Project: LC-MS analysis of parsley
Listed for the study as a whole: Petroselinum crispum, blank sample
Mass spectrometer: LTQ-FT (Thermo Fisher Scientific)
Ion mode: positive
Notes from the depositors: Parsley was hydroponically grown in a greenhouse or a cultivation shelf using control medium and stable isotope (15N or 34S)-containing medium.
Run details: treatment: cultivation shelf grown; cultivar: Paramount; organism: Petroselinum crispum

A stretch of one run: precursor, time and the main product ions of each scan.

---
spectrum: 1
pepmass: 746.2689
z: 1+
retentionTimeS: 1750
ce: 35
mz_array: [326.163, 336.118, 451.063, 565.108, 577.597, 582.535, 591.287, 598.905, 613.146, 614.485, 626.522, 630.385, 686.186, 700.314]
intensity_array: [45, 42, 74, 96, 52, 61, 53, 65, 100, 91, 40, 63, 54, 98]

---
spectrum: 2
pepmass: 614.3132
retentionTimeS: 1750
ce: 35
mz_array: [463.930, 465.951, 481.989, 484.872, 499.491, 522.130, 524.298, 526.303, 528.010, 549.521, 568.162, 591.024, 593.576, 605.148]
intensity_array: [21, 23, 20, 19, 20, 25, 22, 13, 50, 12, 100, 14, 26, 13]

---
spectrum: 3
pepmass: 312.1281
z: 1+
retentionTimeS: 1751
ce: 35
mz_array: [231.043, 249.047, 259.096, 276.894]
intensity_array: [23, 8, 5, 100]

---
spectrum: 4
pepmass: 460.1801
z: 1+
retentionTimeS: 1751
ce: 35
mz_array: [165.998]
intensity_array: [100]

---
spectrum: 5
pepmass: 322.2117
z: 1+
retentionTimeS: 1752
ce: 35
mz_array: [129.119, 155.083, 156.064, 177.031, 178.075, 234.121, 235.227, 248.151, 249.159, 251.111, 265.174, 266.203, 305.255, 306.229]
intensity_array: [4, 16, 3, 21, 5, 38, 12, 44, 14, 5, 10, 4, 100, 46]

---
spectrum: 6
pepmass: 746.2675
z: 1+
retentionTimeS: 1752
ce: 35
mz_array: [260.960, 371.364, 481.560, 527.286, 559.260, 612.545, 658.640, 660.383, 691.893, 698.334, 702.101, 710.214, 727.708, 728.638]
intensity_array: [100, 52, 56, 94, 33, 39, 44, 43, 41, 49, 56, 86, 33, 49]

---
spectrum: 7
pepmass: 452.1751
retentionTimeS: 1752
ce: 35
mz_array: [165.056, 207.038, 219.101, 237.096, 258.040, 267.154, 273.003, 290.269, 302.854, 312.183, 319.154, 320.168, 434.299, 442.530]
intensity_array: [25, 13, 19, 100, 12, 40, 45, 9, 79, 11, 9, 19, 22, 16]

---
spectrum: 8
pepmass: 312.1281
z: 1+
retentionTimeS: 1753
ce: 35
mz_array: [230.934, 249.113, 259.126, 276.898]
intensity_array: [24, 7, 5, 100]

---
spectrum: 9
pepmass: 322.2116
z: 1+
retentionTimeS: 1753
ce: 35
mz_array: [112.087, 129.124, 146.125, 155.093, 177.038, 178.078, 234.132, 235.164, 248.172, 249.146, 251.137, 265.216, 305.286, 306.265]
intensity_array: [4, 3, 6, 15, 21, 4, 37, 8, 43, 12, 4, 10, 100, 29]

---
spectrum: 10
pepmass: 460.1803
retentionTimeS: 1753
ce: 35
mz_array: [166.093]
intensity_array: [100]

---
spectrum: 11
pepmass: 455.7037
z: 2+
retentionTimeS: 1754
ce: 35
mz_array: [276.845, 317.099, 335.053, 395.021, 410.504, 411.295, 412.408, 420.233, 421.283, 437.374, 438.161, 439.121, 440.429, 525.086]
intensity_array: [8, 6, 12, 8, 6, 16, 7, 19, 32, 22, 100, 10, 6, 6]

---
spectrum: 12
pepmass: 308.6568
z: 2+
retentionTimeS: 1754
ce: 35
mz_array: [100.056, 109.945, 128.065, 146.003, 179.080, 230.064, 262.039, 272.179, 290.138, 291.073]
intensity_array: [5, 4, 7, 100, 12, 4, 3, 4, 7, 6]

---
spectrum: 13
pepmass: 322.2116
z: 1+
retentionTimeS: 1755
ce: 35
mz_array: [112.096, 146.143, 155.165, 177.057, 178.095, 234.142, 235.216, 248.213, 249.254, 251.258, 265.169, 266.234, 305.254, 306.226]
intensity_array: [4, 7, 17, 20, 5, 35, 10, 43, 14, 3, 11, 3, 100, 43]

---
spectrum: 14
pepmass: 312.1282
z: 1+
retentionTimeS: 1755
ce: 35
mz_array: [231.011, 248.942, 259.104, 277.058]
intensity_array: [27, 14, 6, 100]

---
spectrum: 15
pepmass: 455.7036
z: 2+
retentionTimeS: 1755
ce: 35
mz_array: [207.154, 274.903, 316.097, 317.114, 319.378, 335.172, 403.239, 410.213, 411.306, 420.240, 421.243, 437.273, 438.177, 439.181]
intensity_array: [6, 4, 3, 4, 3, 5, 4, 5, 13, 14, 24, 28, 100, 7]

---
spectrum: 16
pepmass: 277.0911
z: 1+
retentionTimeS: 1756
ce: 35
mz_array: [84.018, 100.996, 126.973, 148.067, 177.089, 199.134, 217.204, 230.958, 235.219, 246.218, 248.164, 248.950, 259.045, 268.052]
intensity_array: [13, 7, 20, 3, 64, 4, 4, 64, 100, 18, 4, 3, 36, 33]

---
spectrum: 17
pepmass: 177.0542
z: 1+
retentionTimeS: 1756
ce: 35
mz_array: [144.972]
intensity_array: [100]

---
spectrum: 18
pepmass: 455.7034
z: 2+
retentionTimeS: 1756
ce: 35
mz_array: [322.470, 323.394, 327.286, 335.249, 403.201, 409.124, 411.266, 412.408, 420.136, 421.244, 437.432, 438.266, 439.139, 531.662]
intensity_array: [7, 5, 5, 9, 6, 7, 5, 6, 12, 31, 26, 100, 9, 6]

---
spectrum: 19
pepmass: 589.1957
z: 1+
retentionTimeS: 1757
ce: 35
mz_array: [245.223, 275.015, 326.949, 349.957, 409.049, 411.015, 413.074, 427.310, 442.117, 473.407, 525.110, 570.544, 571.591, 576.520]
intensity_array: [64, 39, 37, 84, 42, 46, 62, 45, 100, 42, 70, 80, 59, 80]

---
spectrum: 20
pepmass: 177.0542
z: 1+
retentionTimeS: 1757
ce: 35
mz_array: [144.933]
intensity_array: [100]

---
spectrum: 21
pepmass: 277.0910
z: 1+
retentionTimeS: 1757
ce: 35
mz_array: [83.931, 101.043, 127.011, 162.947, 177.088, 187.147, 196.091, 199.172, 204.785, 231.092, 235.221, 246.277, 258.319, 259.152]
intensity_array: [8, 7, 33, 7, 50, 9, 27, 6, 7, 86, 100, 16, 10, 44]

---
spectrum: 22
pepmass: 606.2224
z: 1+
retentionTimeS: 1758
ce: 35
mz_array: [322.386, 393.293, 395.274, 399.690, 413.380, 444.056, 473.190, 489.342, 506.601, 512.774, 541.809, 569.459, 587.309, 588.248]
intensity_array: [53, 44, 50, 39, 32, 58, 86, 63, 47, 36, 39, 39, 100, 55]

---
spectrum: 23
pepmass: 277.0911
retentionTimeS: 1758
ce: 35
mz_array: [83.967, 98.994, 101.079, 127.008, 148.103, 177.085, 196.184, 219.841, 231.009, 235.174, 246.219, 249.087, 259.172, 268.133]
intensity_array: [9, 7, 6, 36, 7, 49, 29, 6, 92, 100, 26, 5, 39, 19]

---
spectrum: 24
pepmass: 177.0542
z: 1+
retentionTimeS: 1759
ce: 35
mz_array: [144.939]
intensity_array: [100]

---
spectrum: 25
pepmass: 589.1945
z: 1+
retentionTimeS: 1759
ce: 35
mz_array: [217.278, 245.009, 246.099, 359.263, 373.235, 413.199, 426.719, 439.391, 442.446, 461.237, 527.907, 568.469, 571.301, 571.984]
intensity_array: [36, 100, 66, 58, 48, 54, 55, 37, 88, 34, 61, 45, 96, 42]

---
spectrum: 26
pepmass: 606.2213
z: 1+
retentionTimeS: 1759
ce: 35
mz_array: [258.231, 328.998, 349.085, 361.408, 395.219, 443.434, 458.427, 561.218, 562.302, 578.230, 587.273, 588.527, 589.958, 597.903]
intensity_array: [28, 29, 51, 29, 100, 44, 37, 41, 30, 33, 84, 42, 32, 33]

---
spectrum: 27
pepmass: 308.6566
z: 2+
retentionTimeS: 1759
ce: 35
mz_array: [100.008, 110.044, 128.037, 146.043, 179.074, 290.060, 291.103]
intensity_array: [4, 4, 8, 100, 8, 6, 3]

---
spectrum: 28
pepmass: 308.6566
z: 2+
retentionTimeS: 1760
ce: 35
mz_array: [100.086, 110.006, 128.042, 146.110, 179.119, 290.131, 291.188]
intensity_array: [4, 3, 9, 100, 6, 6, 4]

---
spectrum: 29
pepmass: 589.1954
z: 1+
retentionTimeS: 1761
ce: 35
mz_array: [245.279, 253.198, 260.289, 302.040, 413.135, 423.083, 443.395, 456.398, 499.001, 507.940, 562.589, 570.301, 571.322, 573.533]
intensity_array: [31, 20, 46, 31, 33, 24, 38, 55, 31, 23, 27, 63, 100, 21]

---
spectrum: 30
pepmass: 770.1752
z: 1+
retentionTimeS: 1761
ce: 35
mz_array: [308.118, 512.274, 554.330, 566.270, 623.312, 641.206, 695.230, 752.336]
intensity_array: [4, 4, 5, 36, 4, 100, 20, 11]

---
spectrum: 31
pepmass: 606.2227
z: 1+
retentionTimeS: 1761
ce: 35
mz_array: [309.091, 371.440, 393.388, 438.286, 441.366, 474.110, 484.312, 508.382, 524.721, 526.203, 560.362, 562.559, 588.318, 593.607]
intensity_array: [22, 22, 41, 20, 25, 53, 33, 37, 58, 33, 36, 21, 100, 23]

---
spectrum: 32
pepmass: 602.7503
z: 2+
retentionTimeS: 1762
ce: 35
mz_array: [245.171, 300.192, 313.287, 359.430, 437.360, 440.485, 470.319, 471.445, 481.268, 558.618, 584.318, 585.392, 593.650, 822.644]
intensity_array: [25, 26, 26, 17, 22, 39, 27, 31, 23, 20, 100, 56, 26, 19]

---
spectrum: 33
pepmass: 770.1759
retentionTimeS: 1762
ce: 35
mz_array: [308.295, 554.204, 566.287, 623.271, 641.320, 695.312, 752.348]
intensity_array: [5, 6, 43, 3, 100, 19, 12]

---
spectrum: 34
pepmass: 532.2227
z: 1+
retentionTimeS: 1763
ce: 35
mz_array: [253.195, 280.845, 291.262, 299.108, 308.294, 316.395, 317.110, 334.889, 352.896, 459.335, 488.364, 496.684, 513.459, 514.414]
intensity_array: [7, 8, 6, 24, 7, 10, 30, 68, 100, 25, 29, 6, 17, 15]

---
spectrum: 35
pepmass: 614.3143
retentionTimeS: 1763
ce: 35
mz_array: [319.218, 365.449, 401.405, 429.467, 438.066, 447.464, 480.563, 482.159, 483.027, 498.485, 528.097, 567.924, 595.525, 596.357]
intensity_array: [24, 16, 21, 15, 23, 17, 26, 36, 20, 38, 29, 52, 21, 100]

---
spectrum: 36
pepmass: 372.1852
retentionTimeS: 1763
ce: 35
mz_array: [114.973, 128.974, 192.198, 193.042, 259.267, 294.884, 308.278, 325.971, 336.933, 354.292, 355.035, 356.298, 363.274, 364.312]
intensity_array: [4, 3, 3, 5, 8, 100, 3, 6, 9, 62, 33, 5, 9, 3]

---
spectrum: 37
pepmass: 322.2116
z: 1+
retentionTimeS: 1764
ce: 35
mz_array: [146.093, 155.073, 156.115, 177.093, 178.030, 234.179, 235.174, 248.298, 249.199, 250.189, 266.254, 268.191, 306.291, 307.260]
intensity_array: [5, 7, 8, 9, 11, 10, 27, 9, 32, 4, 8, 96, 100, 16]

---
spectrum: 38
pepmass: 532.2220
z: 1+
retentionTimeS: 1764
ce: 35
mz_array: [173.054, 281.102, 298.980, 317.116, 326.123, 334.884, 352.886, 378.079, 403.342, 459.335, 486.059, 488.487, 496.201, 514.248]
intensity_array: [9, 8, 56, 16, 8, 72, 100, 7, 13, 20, 9, 32, 8, 61]

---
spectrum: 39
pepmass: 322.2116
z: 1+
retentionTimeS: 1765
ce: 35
mz_array: [146.157, 155.122, 156.118, 177.022, 178.040, 234.143, 235.138, 248.157, 249.162, 250.215, 266.175, 268.160, 306.240, 307.216]
intensity_array: [4, 7, 7, 8, 11, 8, 25, 8, 30, 4, 7, 100, 83, 14]

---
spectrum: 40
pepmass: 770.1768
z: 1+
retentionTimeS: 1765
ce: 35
mz_array: [308.204, 554.246, 566.227, 623.230, 641.184, 695.255, 752.297]
intensity_array: [4, 5, 42, 6, 100, 14, 11]

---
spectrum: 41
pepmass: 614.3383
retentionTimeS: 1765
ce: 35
mz_array: [356.266, 388.100, 450.263, 451.080, 452.249, 466.716, 480.337, 498.386, 499.381, 539.566, 548.556, 570.511, 583.932, 596.502]
intensity_array: [33, 30, 31, 40, 35, 36, 44, 100, 51, 83, 34, 32, 39, 77]

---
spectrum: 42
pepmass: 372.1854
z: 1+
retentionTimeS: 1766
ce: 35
mz_array: [115.019, 146.973, 162.912, 192.998, 203.013, 207.227, 222.810, 258.749, 294.041, 294.977, 336.333, 344.870, 354.275, 355.056]
intensity_array: [8, 7, 6, 8, 8, 6, 10, 23, 5, 100, 11, 6, 58, 29]

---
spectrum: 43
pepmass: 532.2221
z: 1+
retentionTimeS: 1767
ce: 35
mz_array: [172.850, 281.098, 298.686, 299.340, 308.067, 316.862, 335.003, 352.945, 394.271, 456.671, 459.292, 467.310, 488.235, 514.367]
intensity_array: [7, 11, 10, 14, 9, 31, 60, 100, 6, 7, 23, 7, 13, 40]

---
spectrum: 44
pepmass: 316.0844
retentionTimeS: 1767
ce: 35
mz_array: [121.934, 176.863, 194.193, 195.162, 197.816, 202.082, 227.026, 236.136, 252.100, 268.243, 270.317, 286.125, 298.198, 307.268]
intensity_array: [100, 5, 4, 47, 5, 4, 7, 4, 4, 6, 5, 11, 25, 9]

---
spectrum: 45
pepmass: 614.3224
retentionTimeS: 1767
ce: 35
mz_array: [290.059, 387.165, 452.297, 454.431, 480.451, 494.818, 498.500, 499.793, 526.303, 553.802, 591.788, 595.387, 596.408, 597.740]
intensity_array: [26, 35, 36, 25, 30, 26, 68, 29, 22, 24, 43, 21, 100, 23]

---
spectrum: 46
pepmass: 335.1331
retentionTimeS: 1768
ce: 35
mz_array: [127.038, 137.044, 154.983, 172.968, 190.921, 233.021, 272.878, 288.986, 294.033, 299.160, 307.205, 316.038, 317.199, 318.159]
intensity_array: [7, 7, 15, 39, 21, 5, 10, 20, 4, 23, 4, 4, 100, 7]

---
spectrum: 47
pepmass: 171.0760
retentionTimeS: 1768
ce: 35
mz_array: [72.052, 89.006, 109.076, 113.009, 124.978, 129.001, 129.997, 135.017, 138.967, 143.021, 144.143, 153.083, 154.074]
intensity_array: [7, 90, 15, 4, 9, 6, 100, 4, 8, 16, 5, 48, 14]

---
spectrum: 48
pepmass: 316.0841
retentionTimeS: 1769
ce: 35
mz_array: [116.119, 121.996, 195.118, 213.091, 244.293, 270.327, 274.992, 286.108, 287.993, 298.059, 299.081]
intensity_array: [5, 100, 51, 4, 3, 4, 6, 8, 6, 25, 11]

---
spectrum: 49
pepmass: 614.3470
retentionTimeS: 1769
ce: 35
mz_array: [308.345, 419.291, 423.341, 430.377, 464.278, 470.512, 482.164, 498.430, 507.097, 514.836, 577.560, 596.246, 597.354, 605.920]
intensity_array: [12, 13, 17, 15, 12, 13, 23, 31, 28, 24, 15, 100, 22, 13]

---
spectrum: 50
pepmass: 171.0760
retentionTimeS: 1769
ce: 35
mz_array: [72.011, 89.084, 109.033, 111.069, 113.090, 125.025, 125.976, 130.003, 134.999, 139.064, 142.961, 153.033, 154.180]
intensity_array: [8, 53, 12, 6, 4, 4, 4, 100, 8, 3, 16, 50, 7]

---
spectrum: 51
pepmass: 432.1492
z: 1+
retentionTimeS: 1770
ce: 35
mz_array: [138.022, 162.007, 246.196, 252.120, 264.155, 270.109, 276.961, 282.175, 284.133, 285.263, 295.122, 300.056, 413.348, 414.279]
intensity_array: [27, 6, 10, 7, 6, 28, 8, 11, 14, 9, 18, 100, 30, 25]

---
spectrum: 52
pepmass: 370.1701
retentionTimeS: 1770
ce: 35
mz_array: [172.823, 191.114, 205.946, 207.028, 208.133, 281.108, 298.972, 316.967, 327.204, 334.904, 352.040, 352.996]
intensity_array: [4, 18, 6, 4, 5, 3, 17, 25, 7, 100, 27, 60]

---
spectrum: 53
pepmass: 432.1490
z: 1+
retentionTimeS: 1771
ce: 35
mz_array: [138.084, 180.062, 246.225, 264.162, 270.146, 277.079, 282.172, 284.215, 295.080, 300.247, 323.184, 396.339, 413.321, 414.253]
intensity_array: [46, 11, 12, 13, 34, 9, 23, 29, 23, 100, 20, 10, 54, 37]

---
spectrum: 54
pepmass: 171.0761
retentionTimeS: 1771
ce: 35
mz_array: [71.960, 88.925, 109.051, 125.046, 129.918, 135.095, 142.959, 153.062, 154.146]
intensity_array: [10, 62, 7, 7, 100, 5, 21, 39, 3]

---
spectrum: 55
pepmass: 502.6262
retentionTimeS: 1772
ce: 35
mz_array: [336.973, 355.398, 370.140, 373.225, 387.112, 420.752, 449.375, 456.129, 466.220, 467.028, 481.860, 483.775, 484.392, 485.412]
intensity_array: [10, 12, 16, 26, 25, 12, 13, 9, 28, 8, 18, 17, 100, 11]

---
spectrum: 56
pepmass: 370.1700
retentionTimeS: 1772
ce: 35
mz_array: [172.977, 191.072, 207.050, 208.080, 232.982, 253.288, 281.065, 299.024, 316.947, 327.182, 334.395, 335.035, 351.104, 353.165]
intensity_array: [6, 19, 5, 5, 3, 4, 7, 36, 26, 9, 28, 100, 10, 75]

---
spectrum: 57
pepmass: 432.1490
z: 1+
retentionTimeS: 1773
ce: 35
mz_array: [137.941, 180.068, 204.183, 246.103, 259.055, 264.139, 269.934, 282.054, 284.232, 295.086, 300.146, 323.146, 413.319, 414.340]
intensity_array: [37, 8, 7, 13, 7, 14, 23, 14, 20, 19, 100, 15, 50, 28]

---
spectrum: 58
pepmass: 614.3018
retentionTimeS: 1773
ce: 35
mz_array: [365.024, 407.221, 467.268, 480.390, 481.445, 482.371, 498.533, 499.728, 506.808, 534.279, 568.507, 595.660, 596.355, 605.102]
intensity_array: [20, 21, 34, 62, 47, 33, 84, 56, 32, 33, 23, 95, 100, 23]

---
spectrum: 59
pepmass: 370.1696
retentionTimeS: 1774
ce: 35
mz_array: [190.877, 206.166, 207.222, 208.082, 281.000, 298.965, 316.966, 324.141, 328.314, 334.366, 335.132, 351.769, 352.932, 363.748]
intensity_array: [22, 6, 7, 11, 13, 24, 29, 8, 11, 31, 100, 23, 88, 8]

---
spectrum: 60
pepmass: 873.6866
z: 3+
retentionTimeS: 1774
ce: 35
mz_array: [384.304, 435.297, 529.081, 547.482, 553.284, 562.291, 572.427, 585.600, 661.406, 687.638, 785.666, 848.487, 855.792, 857.271]
intensity_array: [28, 54, 18, 30, 33, 29, 66, 21, 71, 23, 100, 26, 68, 76]

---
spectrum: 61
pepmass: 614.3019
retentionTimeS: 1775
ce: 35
mz_array: [330.345, 395.071, 438.461, 454.520, 467.191, 482.349, 484.872, 506.992, 548.343, 565.261, 578.510, 583.615, 590.732, 596.118]
intensity_array: [24, 19, 17, 21, 19, 30, 28, 18, 30, 23, 25, 23, 18, 100]

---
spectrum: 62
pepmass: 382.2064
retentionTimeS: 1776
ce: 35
mz_array: [167.061, 191.073, 220.150, 275.036, 310.969, 315.085, 327.917, 328.879, 334.939, 347.322, 363.285, 364.319, 365.136, 373.062]
intensity_array: [86, 12, 47, 15, 57, 10, 11, 56, 9, 10, 9, 100, 16, 21]

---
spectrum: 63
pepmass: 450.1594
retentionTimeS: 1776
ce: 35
mz_array: [138.957, 212.084, 228.094, 229.195, 246.174, 287.293, 295.008, 300.736, 318.229, 319.338, 403.270, 431.065, 432.263, 433.091]
intensity_array: [14, 15, 35, 19, 79, 14, 20, 16, 13, 21, 26, 33, 100, 13]

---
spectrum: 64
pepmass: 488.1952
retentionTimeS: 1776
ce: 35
mz_array: [255.073, 273.040, 291.133, 323.182, 340.787, 367.209, 417.309, 424.770, 435.420, 453.053, 454.069, 469.324, 470.260, 471.072]
intensity_array: [10, 100, 86, 8, 11, 24, 7, 17, 16, 34, 7, 10, 27, 24]

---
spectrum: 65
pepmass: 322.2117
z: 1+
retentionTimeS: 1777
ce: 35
mz_array: [155.106, 177.127, 234.112, 248.237, 251.105, 265.278, 305.238]
intensity_array: [13, 16, 38, 35, 9, 9, 100]

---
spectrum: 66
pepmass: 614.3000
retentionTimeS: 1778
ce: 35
mz_array: [250.256, 287.197, 401.069, 445.492, 449.533, 485.180, 491.885, 498.601, 523.585, 548.395, 595.437, 596.386, 599.991, 605.790]
intensity_array: [26, 28, 29, 33, 30, 47, 38, 31, 26, 52, 33, 100, 59, 62]

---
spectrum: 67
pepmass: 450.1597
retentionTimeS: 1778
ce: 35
mz_array: [139.030, 246.018, 259.025, 270.754, 295.104, 300.705, 312.228, 317.166, 319.348, 404.187, 406.110, 431.298, 432.227, 433.339]
intensity_array: [22, 85, 46, 42, 19, 65, 37, 19, 23, 19, 20, 100, 79, 20]

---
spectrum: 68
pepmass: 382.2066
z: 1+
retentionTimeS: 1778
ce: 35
mz_array: [167.017, 190.956, 220.128, 311.002, 323.811, 328.005, 328.901, 336.201, 338.286, 346.671, 364.287, 365.128, 372.415, 373.734]
intensity_array: [100, 6, 17, 15, 3, 6, 23, 7, 4, 35, 45, 6, 9, 7]

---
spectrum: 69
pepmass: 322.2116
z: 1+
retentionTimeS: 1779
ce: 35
mz_array: [146.080, 155.129, 177.006, 234.126, 248.148, 251.219, 265.275, 305.220]
intensity_array: [5, 13, 17, 37, 37, 10, 8, 100]

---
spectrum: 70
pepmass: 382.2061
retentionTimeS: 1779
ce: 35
mz_array: [125.079, 167.044, 220.154, 235.199, 307.141, 311.088, 328.773, 336.020, 346.195, 346.956, 364.313, 365.172, 373.318, 374.157]
intensity_array: [5, 100, 24, 4, 4, 20, 51, 4, 14, 36, 37, 10, 11, 4]

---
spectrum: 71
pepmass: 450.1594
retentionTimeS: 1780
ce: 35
mz_array: [229.220, 246.196, 270.802, 287.090, 294.756, 301.025, 317.335, 318.209, 319.106, 329.111, 414.411, 431.525, 432.394, 440.392]
intensity_array: [13, 60, 29, 17, 15, 39, 15, 32, 17, 17, 13, 40, 100, 19]

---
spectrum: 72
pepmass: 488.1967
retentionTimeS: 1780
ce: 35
mz_array: [255.007, 272.920, 291.062, 307.963, 308.875, 341.294, 355.391, 399.219, 435.139, 453.047, 469.439, 470.350, 471.219, 478.753]
intensity_array: [8, 100, 89, 20, 58, 14, 7, 10, 18, 32, 8, 29, 9, 8]

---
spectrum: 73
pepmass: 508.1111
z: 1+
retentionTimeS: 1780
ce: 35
mz_array: [170.989, 260.026, 302.208, 350.263, 454.167, 472.172, 490.131]
intensity_array: [77, 100, 8, 6, 8, 31, 49]

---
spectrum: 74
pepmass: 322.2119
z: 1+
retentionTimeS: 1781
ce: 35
mz_array: [146.192, 155.161, 177.015, 234.125, 248.163, 251.094, 265.281, 304.256, 305.238]
intensity_array: [5, 12, 16, 38, 35, 10, 8, 13, 100]

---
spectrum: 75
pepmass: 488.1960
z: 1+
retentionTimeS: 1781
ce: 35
mz_array: [254.981, 272.914, 291.041, 308.145, 308.942, 326.030, 356.212, 417.060, 435.134, 452.323, 453.143, 470.288, 470.990, 479.484]
intensity_array: [9, 100, 61, 25, 29, 8, 6, 7, 11, 8, 29, 19, 14, 8]

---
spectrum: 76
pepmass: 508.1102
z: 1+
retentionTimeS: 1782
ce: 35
mz_array: [170.945, 260.064, 302.022, 350.252, 379.299, 422.211, 454.345, 472.245, 489.576, 490.300]
intensity_array: [80, 100, 8, 6, 5, 7, 5, 28, 5, 45]

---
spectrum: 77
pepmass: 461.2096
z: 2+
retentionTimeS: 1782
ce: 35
mz_array: [242.188, 415.053, 443.333]
intensity_array: [100, 4, 13]

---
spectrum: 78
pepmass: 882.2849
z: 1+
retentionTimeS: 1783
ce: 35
mz_array: [449.293, 451.340, 515.994, 542.546, 558.016, 606.515, 667.376, 750.107, 751.667, 779.308, 838.445, 846.110]
intensity_array: [20, 52, 17, 19, 48, 69, 9, 23, 100, 14, 69, 44]

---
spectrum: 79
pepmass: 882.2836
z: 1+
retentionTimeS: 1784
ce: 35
mz_array: [498.940, 502.210, 517.214, 618.914, 636.599, 692.450, 720.236, 749.682, 753.672, 788.572, 792.938, 819.542, 837.919, 864.494]
intensity_array: [38, 16, 8, 24, 20, 10, 17, 21, 8, 45, 50, 22, 100, 10]

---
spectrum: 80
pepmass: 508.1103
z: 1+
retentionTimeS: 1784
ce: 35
mz_array: [170.982, 260.029, 302.093, 350.137, 379.261, 422.062, 454.243, 472.145, 490.116]
intensity_array: [81, 100, 6, 5, 3, 4, 8, 30, 48]

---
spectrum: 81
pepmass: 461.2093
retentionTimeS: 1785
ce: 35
mz_array: [242.117, 399.828, 443.370, 444.226]
intensity_array: [100, 3, 12, 3]

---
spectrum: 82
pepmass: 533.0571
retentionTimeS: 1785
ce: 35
mz_array: [318.982, 334.934, 349.095, 352.903, 355.092, 401.172, 403.384, 451.151, 457.049, 469.254, 486.969, 496.301, 514.138, 515.089]
intensity_array: [4, 10, 20, 19, 18, 6, 3, 3, 19, 3, 100, 4, 4, 8]

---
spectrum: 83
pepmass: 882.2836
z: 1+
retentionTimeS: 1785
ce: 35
mz_array: [393.188, 517.126, 540.115, 610.821, 664.324, 683.208, 705.481, 730.573, 754.479, 803.526, 819.762, 839.334, 847.341, 865.630]
intensity_array: [100, 19, 38, 31, 45, 21, 34, 20, 41, 44, 32, 36, 26, 28]

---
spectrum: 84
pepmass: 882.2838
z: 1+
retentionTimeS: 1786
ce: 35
mz_array: [390.407, 410.840, 500.476, 546.205, 602.627, 673.214, 684.094, 715.021, 719.931, 748.504, 749.793, 751.784, 845.292, 863.763]
intensity_array: [16, 20, 45, 49, 69, 18, 53, 40, 25, 74, 100, 26, 19, 34]

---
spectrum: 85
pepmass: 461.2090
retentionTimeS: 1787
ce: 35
mz_array: [242.187, 314.108, 331.064, 332.090, 442.478, 443.354]
intensity_array: [100, 3, 3, 4, 4, 11]

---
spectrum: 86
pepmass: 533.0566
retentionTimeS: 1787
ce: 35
mz_array: [317.131, 319.058, 334.800, 349.083, 352.866, 355.083, 401.225, 457.064, 469.120, 486.447, 487.079, 514.394, 515.341]
intensity_array: [3, 3, 6, 14, 13, 15, 4, 23, 4, 4, 100, 7, 5]

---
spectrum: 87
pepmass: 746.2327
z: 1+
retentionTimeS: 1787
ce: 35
mz_array: [261.003, 298.931, 388.819, 406.864, 415.193, 450.821, 557.595, 580.909, 588.292, 657.048, 680.521, 710.856, 728.319, 732.134]
intensity_array: [100, 18, 19, 14, 24, 33, 15, 17, 14, 16, 27, 31, 40, 13]

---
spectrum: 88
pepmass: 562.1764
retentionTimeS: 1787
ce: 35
mz_array: [255.006, 318.097, 345.296, 346.247, 347.304, 364.271, 425.290, 499.417, 509.185, 515.798, 543.790, 544.468, 549.645, 552.973]
intensity_array: [44, 37, 59, 67, 32, 33, 86, 29, 81, 34, 98, 100, 52, 49]

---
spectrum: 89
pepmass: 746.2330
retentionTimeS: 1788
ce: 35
mz_array: [256.718, 261.077, 305.057, 371.147, 451.105, 541.357, 559.169, 599.134, 663.266, 680.384, 711.582, 727.861, 728.555, 737.229]
intensity_array: [11, 100, 23, 12, 41, 23, 16, 18, 11, 15, 11, 42, 22, 17]

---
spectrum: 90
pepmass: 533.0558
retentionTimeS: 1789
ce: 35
mz_array: [298.888, 319.151, 334.929, 349.018, 352.750, 355.063, 401.159, 403.173, 451.166, 456.960, 469.146, 486.940, 514.260, 515.241]
intensity_array: [4, 4, 6, 15, 14, 20, 6, 4, 6, 17, 4, 100, 11, 6]

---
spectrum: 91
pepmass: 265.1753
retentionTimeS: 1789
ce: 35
mz_array: [122.126, 173.121, 177.138, 191.079, 199.230, 219.010, 220.134, 221.257, 223.897, 229.225, 237.237, 247.067, 248.146, 256.172]
intensity_array: [7, 6, 12, 15, 7, 6, 46, 11, 5, 16, 6, 100, 82, 5]
